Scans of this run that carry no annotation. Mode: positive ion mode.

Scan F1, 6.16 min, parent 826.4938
strong (>30%): 227.201
medium (5-30%): 135.077 213.112 227.124 231.123 255.230 313.274 469.356 732.543 826.491

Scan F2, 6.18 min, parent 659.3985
strong (>30%): 659.396
medium (5-30%): 111.079 185.130 227.127 227.201 228.204 353.222 383.207 451.318 561.401

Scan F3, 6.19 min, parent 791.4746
strong (>30%): 227.201
medium (5-30%): 133.086 177.115 228.205 271.229 693.475 694.481 791.476
weak (<5%): 255.234 789.434

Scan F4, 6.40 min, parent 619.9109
strong (>30%): 475.992 477.987 540.005
medium (5-30%): 290.928 331.954 393.974 415.974 455.992 457.982 558.017

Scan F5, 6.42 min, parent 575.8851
strong (>30%): 89.060 109.107 133.087 134.100 227.128 261.147 397.222 479.398 573.324 573.394

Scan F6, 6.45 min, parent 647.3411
strong (>30%): 647.342
medium (5-30%): 133.085 145.103 157.089 265.137 401.230 527.384 567.380 645.364 645.404

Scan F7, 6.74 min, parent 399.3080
strong (>30%): 399.308
medium (5-30%): 296.294
weak (<5%): 110.106 114.103 119.087 159.124 239.236 297.297 298.301 394.080

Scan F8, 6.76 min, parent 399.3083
strong (>30%): 296.295 399.307
weak (<5%): 93.068 95.085 105.070 125.094 129.072 215.139 239.235 297.301

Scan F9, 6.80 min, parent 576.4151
strong (>30%): 576.415
medium (5-30%): 213.113 255.219 283.265 313.270 413.373 414.384
weak (<5%): 133.091 203.145 293.208

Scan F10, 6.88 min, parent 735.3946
strong (>30%): 735.398
medium (5-30%): 125.095 173.120 259.137 261.145 291.195 549.328 731.448 732.448 733.453

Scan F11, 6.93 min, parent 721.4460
strong (>30%): 719.436 721.447
medium (5-30%): 111.081 140.068 303.183 391.215 495.218 703.436 718.423 718.461

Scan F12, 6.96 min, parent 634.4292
strong (>30%): 184.073 227.128 317.170 631.419 632.346 632.417
medium (5-30%): 159.115 165.051 361.193 631.342

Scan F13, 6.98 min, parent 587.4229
strong (>30%): 89.060 97.099 111.048 117.091 133.085 153.086 155.147 177.113 196.071 333.186

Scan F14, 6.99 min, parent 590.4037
strong (>30%): 89.061 107.084 111.083 133.084 139.026 146.107 241.198 259.137 261.150 319.190

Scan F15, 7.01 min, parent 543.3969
strong (>30%): 109.067 109.101 125.096 133.086 189.165 227.130 228.128 245.137 327.201 449.345

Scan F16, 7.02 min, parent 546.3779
strong (>30%): 97.102 107.083 121.102 133.088 159.098 189.117 227.130 333.185 377.228 457.320

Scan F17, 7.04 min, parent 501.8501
strong (>30%): 89.057 107.087 119.085 125.094 182.065 204.181 239.149 273.151 289.166 499.370

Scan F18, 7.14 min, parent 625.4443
strong (>30%): 622.027
medium (5-30%): 121.099 215.143 283.204 415.973 437.337 540.008 541.009 558.016 623.030

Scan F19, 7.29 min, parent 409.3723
strong (>30%): 71.084 89.060 113.135 128.108 133.087 137.087 145.100 177.112 195.123 273.227

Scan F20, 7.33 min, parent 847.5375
strong (>30%): 847.537
medium (5-30%): 283.264 285.271 311.296
weak (<5%): 139.078 175.094 184.047 184.071 284.268 425.186

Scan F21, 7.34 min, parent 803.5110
strong (>30%): 803.513
medium (5-30%): 184.075 283.264 284.269 311.294
weak (<5%): 293.209 705.508 706.505 801.504 801.545

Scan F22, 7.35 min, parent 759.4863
strong (>30%): 759.483
medium (5-30%): 283.264 311.294 757.473
weak (<5%): 177.110 227.126 249.112 284.265 312.296 723.930

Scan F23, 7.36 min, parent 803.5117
strong (>30%): 803.512
medium (5-30%): 283.264 284.264 311.295 463.260 705.508 766.983 801.467 801.527
weak (<5%): 800.513

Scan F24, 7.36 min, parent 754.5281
strong (>30%): 283.262
medium (5-30%): 184.075 227.129 229.160 284.266 311.298 312.303 722.448 751.475 752.468

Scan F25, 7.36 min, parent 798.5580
strong (>30%): 283.263 284.270
medium (5-30%): 155.072 193.094 283.177 501.287 679.933 705.516 766.457 795.517

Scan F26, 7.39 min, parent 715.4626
strong (>30%): 715.459
medium (5-30%): 89.056 133.088 227.129 283.263 284.267 311.294 455.373 678.442 713.440

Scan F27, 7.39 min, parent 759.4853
strong (>30%): 283.262 759.483
medium (5-30%): 97.105 133.088 227.131 284.266 311.296 375.201 661.489 662.486

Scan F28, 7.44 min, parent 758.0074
strong (>30%): 133.087 177.110 283.265
medium (5-30%): 178.113 184.071 227.128 284.263 307.194 333.187 661.486

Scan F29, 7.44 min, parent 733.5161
strong (>30%): 89.059 133.085 177.112 221.136 227.128 239.151 731.468
medium (5-30%): 239.238 377.210 471.328

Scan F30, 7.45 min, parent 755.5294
strong (>30%): 283.262
medium (5-30%): 89.057 133.086 179.102 184.071 227.125 227.200 284.264 377.238 752.506

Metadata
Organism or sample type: Homo sapiens
Acquired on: maXis
Treatment: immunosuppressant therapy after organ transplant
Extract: methanol 100%
Method: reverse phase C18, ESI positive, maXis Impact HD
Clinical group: transplant recipients, chronic illness
Material: hand skin swab
Time: lab visit
Side: Right
Project: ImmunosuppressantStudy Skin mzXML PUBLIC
